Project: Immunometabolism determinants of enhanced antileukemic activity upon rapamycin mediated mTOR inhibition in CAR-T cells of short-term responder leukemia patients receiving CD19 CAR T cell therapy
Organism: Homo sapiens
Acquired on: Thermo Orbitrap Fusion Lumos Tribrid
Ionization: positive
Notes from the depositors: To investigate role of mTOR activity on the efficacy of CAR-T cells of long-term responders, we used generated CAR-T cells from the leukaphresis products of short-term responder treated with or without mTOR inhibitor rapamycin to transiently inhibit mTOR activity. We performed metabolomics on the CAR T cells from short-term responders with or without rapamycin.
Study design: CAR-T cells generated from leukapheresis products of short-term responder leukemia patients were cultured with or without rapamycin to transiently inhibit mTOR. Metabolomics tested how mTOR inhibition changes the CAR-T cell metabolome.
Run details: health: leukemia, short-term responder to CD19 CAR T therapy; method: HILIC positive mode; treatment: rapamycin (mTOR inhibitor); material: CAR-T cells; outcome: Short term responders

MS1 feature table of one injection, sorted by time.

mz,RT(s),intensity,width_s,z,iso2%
355.0636,200,5.1e5,12,-,-
117.1022,200,1.2e5,54,-,-
312.3627,200,1.1e5,37,-,-
144.9884,200,3.5e5,9,-,-
165.1023,200,1.2e5,41,-,-
744.5532,201,2.4e5,25,1,-
274.1650,201,1.2e5,93,-,-
811.6031,201,3.4e5,17,-,-
812.6134,201,3.0e5,21,-,-
809.5879,201,2.4e5,11,-,-
299.0620,201,1.5e5,23,-,-
293.1750,201,1.4e5,35,-,-
237.1123,201,1.3e5,23,-,-
806.5693,201,1.2e5,16,1,-
652.5383,201,1.2e5,12,-,-
834.6001,201,1.2e5,6,-,-
100.0757,202,7.0e5,28,-,-
98.9842,202,1.2e5,38,-,-
258.2793,203,1.3e5,13,-,-
768.5899,203,2.1e5,15,1,-
383.1744,204,2.3e5,10,1,-
356.0682,204,2.0e5,21,-,-
310.9186,204,1.3e5,104,-,-
210.1602,204,1.2e5,16,-,-
162.9689,205,1.5e5,118,-,-
360.3626,205,1.5e5,28,-,-
110.1305,205,1.2e5,19,-,-
718.5376,205,2.3e5,9,-,-
211.1329,205,1.2e5,12,-,-
136.0618,206,1.3e6,19,-,-
103.1339,206,1.3e5,9,-,-
426.3943,206,1.2e5,5,-,-
145.0760,207,2.4e5,29,-,-
81.0447,207,6.9e5,3,-,-
782.5687,207,6.2e5,15,1,-
208.1180,207,4.8e5,11,-,-
373.0982,207,1.4e5,68,-,-
84.0444,207,1.1e5,55,-,-
144.9754,209,3.0e5,8,-,-
813.6189,210,1.1e5,23,-,-
218.0925,210,7.1e5,41,-,-
394.3526,210,1.8e5,33,-,-
97.0760,211,6.5e5,15,-,-
808.5471,211,1.4e5,30,-,-
814.6300,211,1.5e5,16,-,-
72.0807,211,1.3e5,23,-,-
81.0447,212,7.5e5,4,-,-
340.3481,212,1.2e5,4,-,-
230.1401,213,3.6e5,334,-,-
789.6187,214,4.6e5,17,1,-
102.1233,214,2.0e5,3,-,-
157.9745,214,1.3e5,47,-,-
786.5997,214,1.0e6,19,-,-
81.0447,214,7.3e5,2,-,-
113.0597,214,1.6e5,107,-,-
231.1241,215,1.3e5,72,-,-
105.9535,216,8.1e5,9,-,-
139.1230,216,7.5e5,21,-,-
268.9234,216,4.8e5,7,-,-
266.9252,216,4.3e5,8,-,-
165.0911,216,1.3e5,5,-,-
785.5874,217,2.4e5,9,-,-
651.5347,217,1.8e5,29,-,-
772.5835,217,1.2e5,11,-,-
788.6147,217,9.1e5,20,-,-
787.6033,217,5.8e5,13,-,-
810.5618,217,1.2e5,29,-,-
256.2636,217,1.2e5,28,-,-
81.0447,218,7.3e5,8,-,-
629.5499,218,2.8e5,43,-,-
653.5496,218,2.3e5,20,-,-
97.0760,218,5.7e5,21,-,-
784.5832,218,3.6e5,20,-,-
746.6057,218,2.7e5,16,-,-
211.0825,218,1.1e5,16,-,-
160.0604,219,1.2e5,59,-,-
655.5651,219,1.2e5,33,-,-
408.2230,219,1.1e5,48,-,-
747.6084,221,1.4e5,21,-,-
196.1444,221,2.7e5,83,-,-
209.1536,221,1.8e5,14,-,-
630.5537,221,1.7e5,29,-,-
631.5654,222,1.5e5,19,-,-
731.6060,222,1.1e5,30,-,-
185.9587,222,4.6e5,5,-,-
144.9936,222,1.2e5,10,-,-
761.5879,223,1.2e6,18,1,-
144.9885,223,4.5e5,14,-,-
774.5995,223,1.8e5,24,-,-
200.2009,223,1.2e5,13,-,-
136.0617,223,1.0e6,5,1,-
144.9863,223,5.2e5,20,-,-
718.5735,223,1.5e5,23,-,-
117.1022,223,1.2e5,34,-,-
98.9842,223,1.2e5,16,-,-
181.0335,224,1.3e5,31,-,-
655.5653,224,1.3e5,11,-,-
364.1423,225,2.5e5,47,-,-
169.0971,225,1.6e5,66,-,-
350.1812,225,1.1e5,8,-,-
207.1240,226,4.1e5,314,-,-
137.0961,226,1.8e5,16,-,-
629.1957,226,1.2e5,5,-,-
449.1492,226,1.7e5,11,-,-
786.5629,226,1.6e5,47,-,-
758.5687,227,3.4e5,23,-,-
230.1752,227,1.2e5,102,-,-
290.2148,227,1.1e5,13,-,-
141.0659,228,2.7e5,46,-,-
238.1916,228,1.3e5,26,-,-
81.0447,229,7.5e5,4,-,-
781.5783,229,1.3e5,48,-,-
808.5477,229,1.3e5,9,-,-
732.5533,229,5.0e5,23,1,-
466.1753,229,1.4e5,14,-,-
429.0888,229,1.3e5,57,-,-
220.1697,230,2.1e5,62,-,-
100.0757,230,6.9e5,19,-,-
720.5893,230,1.5e5,20,-,-
254.1752,232,1.2e5,50,-,-
607.5572,232,2.0e5,30,-,-
181.1336,232,1.3e5,26,-,-
103.1340,232,1.3e5,6,-,-
81.0447,233,7.0e5,3,-,-
144.9752,233,2.5e5,8,-,-
701.5591,233,1.2e5,75,-,-
734.5687,233,9.8e5,19,-,-
139.1230,234,7.9e5,5,-,-
251.0776,234,2.3e5,13,-,-
102.1237,235,2.3e5,3,-,-
127.0866,235,5.3e5,51,-,-
81.0447,236,7.0e5,3,-,-
137.0458,236,2.0e5,12,-,-
103.1338,237,1.4e5,10,-,-
735.5721,238,4.5e5,19,1,-
720.5536,238,1.4e5,25,-,-
762.5632,239,5.3e5,44,1,-
144.9880,239,4.1e5,17,-,-
337.1428,239,2.3e5,66,-,-
97.0760,240,5.3e5,8,-,-
119.0685,240,3.4e5,49,-,-
139.1229,240,7.5e5,2,-,-
102.1222,242,1.8e5,5,-,-
139.9879,242,1.4e5,33,-,-
139.1229,242,8.5e5,3,-,-
127.0866,242,5.7e5,6,-,-
396.9790,242,1.2e5,66,-,-
172.1332,242,1.2e5,48,-,-
270.2792,243,1.1e5,14,-,-
130.1590,243,9.2e5,6,-,-
706.5376,243,2.8e5,19,1,-
780.5750,244,2.4e5,46,-,-
99.0553,245,5.4e5,23,-,-
137.0709,245,1.4e5,155,-,-
81.0447,246,1.4e6,13,-,-
113.0709,246,1.2e6,2,-,-
101.0710,246,8.4e5,4,-,-
95.0603,246,5.6e5,44,-,-
87.0917,246,4.8e5,3,-,-
111.0917,246,4.3e5,2,-,-
109.0760,246,2.7e5,41,-,-
145.0972,246,2.7e5,6,-,-
126.0662,246,1.6e5,5,-,-
138.0662,246,1.3e5,57,-,-
127.0865,246,5.3e5,6,-,-
109.0648,246,1.7e5,22,-,-
283.1542,246,1.1e5,3,-,-
136.0618,247,1.1e6,17,-,-
121.9661,247,1.3e6,5,-,-
627.5345,247,2.8e5,96,-,-
84.0444,247,1.2e5,54,-,-
430.3892,248,1.3e5,13,-,-
100.0757,249,6.7e5,6,-,-
139.1230,249,7.9e5,11,-,-
148.0968,249,6.3e5,135,-,-
99.0553,249,6.2e5,3,-,-
137.0790,249,5.1e5,13,-,-
173.0710,249,1.3e5,52,-,-
214.1437,249,1.1e5,69,-,-
256.2636,250,1.2e5,80,-,-
105.9535,252,7.7e5,33,-,-
144.9883,252,6.1e5,9,-,-
144.9884,252,4.9e5,11,-,-
144.9878,252,4.7e5,19,-,-
146.9881,252,2.4e5,4,-,-
146.9871,252,2.3e5,21,-,-
74.0982,252,1.6e5,8,-,-
97.0760,253,6.1e5,3,-,-
136.0618,253,9.5e5,15,-,-
144.9703,254,1.2e5,3,-,-
81.0447,254,6.6e5,7,-,-
402.3578,254,1.5e5,12,-,-
99.0553,255,6.7e5,7,-,-
292.1909,255,1.3e5,47,-,-
112.0505,256,3.0e5,128,-,-
570.4575,256,1.2e5,62,-,-
110.0601,256,1.1e5,71,-,-
100.0757,256,8.0e5,16,-,-
228.2324,256,3.4e5,133,-,-
214.9875,256,1.4e5,73,-,-
270.2793,256,1.3e5,6,-,-
144.9900,257,4.3e5,2,-,-
103.1340,258,1.4e5,3,-,-
97.0760,259,7.0e5,6,-,-
270.2429,259,1.6e5,25,-,-
274.9551,260,1.8e5,51,-,-
211.9974,260,1.5e5,5,-,-
105.9535,260,6.0e5,4,-,-
144.9877,260,4.3e5,32,-,-
146.9880,260,1.9e5,2,-,-
97.0760,261,5.8e5,2,-,-
137.0458,261,1.8e5,5,-,-
86.0600,261,4.0e5,9,-,-
164.0068,262,1.4e5,16,-,-
153.1022,262,1.2e5,42,-,-
123.0916,263,1.3e5,51,-,-
81.0447,263,7.4e5,7,-,-
451.1647,263,1.4e5,15,-,-
131.9617,263,1.3e5,18,-,-
218.1542,263,1.2e5,12,-,-
139.1230,265,7.7e5,8,-,-
127.0865,265,7.0e5,5,-,-
184.1081,265,1.3e5,113,-,-
99.0553,266,6.4e5,8,-,-
270.1449,266,1.5e5,26,-,-
254.0241,266,1.7e5,31,-,-
127.0865,268,7.8e5,5,-,-
100.0757,268,6.8e5,2,-,-
97.0760,268,6.7e5,16,-,-
815.6969,268,1.5e5,9,-,-
378.2122,268,1.2e5,36,-,-
86.0600,269,8.8e5,7,-,-
81.0447,269,7.4e5,12,-,-
105.9535,271,6.5e5,41,-,-
146.9884,271,1.6e5,4,-,-
123.9643,272,6.9e5,41,-,-
99.0552,272,6.3e5,4,-,-
512.4152,272,1.1e5,31,-,-
153.1386,272,1.6e5,56,-,-
200.1281,272,1.5e5,11,-,-
100.0757,274,6.8e5,11,-,-
432.2382,274,1.1e5,42,-,-
103.1339,274,1.2e5,9,-,-
121.9661,275,1.5e6,4,-,-
187.9569,275,2.4e5,3,-,-
107.0491,276,6.2e5,29,-,-
144.9850,276,3.5e5,5,-,-
628.5377,276,1.4e5,14,-,-
141.0910,276,1.2e5,123,-,-
675.5432,276,1.2e5,47,-,-
102.1223,278,1.9e5,3,-,-
85.0760,278,1.1e5,6,-,-
127.0865,278,7.7e5,5,-,-
300.2899,278,1.8e5,20,-,-
218.2115,278,1.2e5,48,-,-
103.1339,278,1.2e5,5,-,-
321.3154,279,1.1e5,46,-,-
144.9876,280,4.6e5,31,-,-
226.1076,280,1.2e5,9,-,-
149.0708,280,1.3e5,55,-,-
282.2793,281,2.2e5,20,-,-
346.1316,281,1.7e5,13,-,-
81.0447,281,6.6e5,5,-,-
99.0553,281,6.4e5,10,-,-
293.2225,281,1.4e5,159,-,-
496.4208,281,1.3e5,14,-,-
290.1056,281,1.3e5,76,-,-
139.1230,284,7.9e5,22,-,-
854.5691,284,1.5e5,13,-,-
192.1593,284,1.4e5,20,-,-
121.9661,285,1.4e6,8,-,-
95.0603,285,3.9e5,32,-,-
81.0447,286,7.6e5,3,-,-
274.1650,286,1.2e5,24,-,-
254.0244,286,1.5e5,20,-,-
297.0827,286,1.1e5,28,-,-
178.1227,287,2.0e5,5,-,-
74.0987,287,1.3e5,4,-,-
101.1074,288,4.4e5,75,-,-
125.0961,288,1.2e5,16,-,-
81.0447,290,7.0e5,5,-,-
790.5742,291,2.9e5,11,-,-
354.3366,291,1.3e5,118,-,-
121.9661,292,1.4e6,12,-,-
129.0658,292,4.8e5,15,-,-
146.9831,292,2.6e5,9,-,-
858.5987,292,2.5e5,16,1,-
860.6140,293,1.9e5,19,-,-
864.6462,293,1.6e5,12,-,-
144.9754,293,2.9e5,12,-,-
105.0698,295,1.4e5,20,-,-
253.1911,295,1.2e5,14,-,-
138.0663,295,1.2e5,10,-,-
856.5834,295,1.9e5,17,-,-
99.0553,296,7.8e5,18,-,-
129.0658,296,5.3e5,14,-,-
820.6207,296,3.0e5,21,1,-
103.1339,296,1.5e5,17,-,-
81.0447,296,7.0e5,6,-,-
100.0757,296,6.8e5,30,-,-
522.5972,296,1.2e5,21,-,-
140.0018,296,1.2e5,21,-,-
830.5686,297,2.4e5,10,1,-
857.5873,297,1.5e5,10,-,-
818.6055,297,2.1e5,20,1,-
824.6525,297,1.5e5,16,-,-
144.9875,298,5.2e5,28,-,-
75.0997,298,4.8e5,65,-,-
430.3892,298,1.3e5,13,-,-
139.1229,299,7.7e5,7,-,-
125.0709,299,3.7e5,175,-,-
836.6145,299,1.5e6,21,-,-
862.6282,299,1.4e5,21,-,-
102.1353,299,1.3e5,10,-,-
254.1393,299,1.2e5,9,-,-
835.6036,300,9.2e5,17,-,-
832.5845,300,8.5e5,14,1,-
343.2955,300,1.2e5,18,-,-
837.6187,302,7.4e5,21,-,-
794.6052,302,1.1e6,21,-,-
99.0553,302,6.8e5,7,-,-
143.0816,302,2.1e5,59,-,-
243.1341,302,1.2e5,6,-,-
95.0603,303,3.9e5,23,-,-
117.1022,303,1.2e5,16,-,-
822.6368,303,2.0e5,20,1,-
148.1120,303,1.6e5,37,-,-
121.9661,304,1.4e6,5,-,-
114.0661,304,1.2e6,2,-,-
796.6205,304,1.2e6,16,1,23
104.9922,304,2.5e5,6,-,-
149.0708,304,1.2e5,8,-,-
795.6089,304,6.1e5,21,-,-
97.0760,304,5.6e5,34,-,-
702.2129,304,1.3e5,19,-,-
842.6602,304,1.3e5,6,-,-
242.2844,304,1.2e5,53,-,-
354.3367,304,1.1e5,8,-,-
115.1229,305,2.5e5,70,-,-
820.5829,305,1.5e5,6,-,-
247.1668,305,1.2e5,3,-,-
838.6292,306,8.1e5,17,1,27
792.5895,306,5.2e5,31,1,-
822.5991,306,2.3e5,14,1,-
496.4207,306,1.3e5,22,-,-
74.0982,306,3.0e5,26,-,-
113.0709,306,2.8e5,23,-,-
162.0662,306,1.3e5,46,-,-
75.0997,307,6.0e5,10,-,-
134.0964,307,1.9e5,33,-,-
90.0665,307,1.5e5,18,-,-
334.1862,307,1.4e5,119,-,-
824.6138,307,1.6e5,28,-,-
473.2647,307,1.2e5,12,-,-
138.0913,308,5.5e5,170,-,-
102.1309,308,9.6e5,33,-,-
146.9832,308,1.6e5,7,-,-
782.6041,308,1.4e5,12,-,-
181.0334,308,1.3e5,37,-,-
102.1358,308,1.3e5,5,-,-
193.1224,309,1.2e5,8,-,-
299.0619,309,1.2e5,11,-,-
121.9661,310,1.5e6,5,-,-
144.9881,310,5.0e5,27,-,-
144.9909,310,1.4e5,6,-,-
196.1260,310,1.2e5,21,-,-
178.2872,311,3.3e5,5,-,-
627.5344,311,1.7e5,5,-,-
424.3635,311,1.7e5,4,-,-
842.6616,311,1.6e5,14,-,-
806.5692,311,1.4e6,15,1,-
774.5428,311,9.0e5,15,1,-
214.2529,311,1.7e5,35,-,-
429.0888,311,1.3e5,18,-,-
135.0804,311,1.2e5,9,-,-
99.0552,312,6.4e5,5,-,-
769.5933,312,1.1e6,14,-,-
796.5837,312,5.0e5,13,1,-
762.5444,312,1.6e5,12,-,-
795.5718,312,1.2e5,6,-,-
179.1067,312,1.1e5,11,-,-
75.0997,313,5.7e5,11,-,-
612.5432,313,1.3e5,8,-,-
270.1450,313,1.2e5,14,-,-
512.4159,314,1.4e5,11,-,-
742.5746,314,1.8e5,16,-,-
183.1016,314,1.5e5,51,-,-
121.9661,315,1.5e6,5,-,-
123.9643,315,6.5e5,21,-,-
144.9887,315,4.8e5,29,-,-
81.0447,315,7.7e5,10,-,-
99.0552,315,7.1e5,3,-,-
105.9535,315,6.8e5,29,-,-
362.3265,316,1.8e5,18,-,-
162.0662,316,1.2e5,2,-,-
781.5931,316,3.3e5,20,-,-
272.1859,316,1.9e5,14,-,-
200.1283,316,1.4e5,3,-,-
779.5773,317,6.5e5,22,-,-
745.5935,317,4.0e5,19,-,-
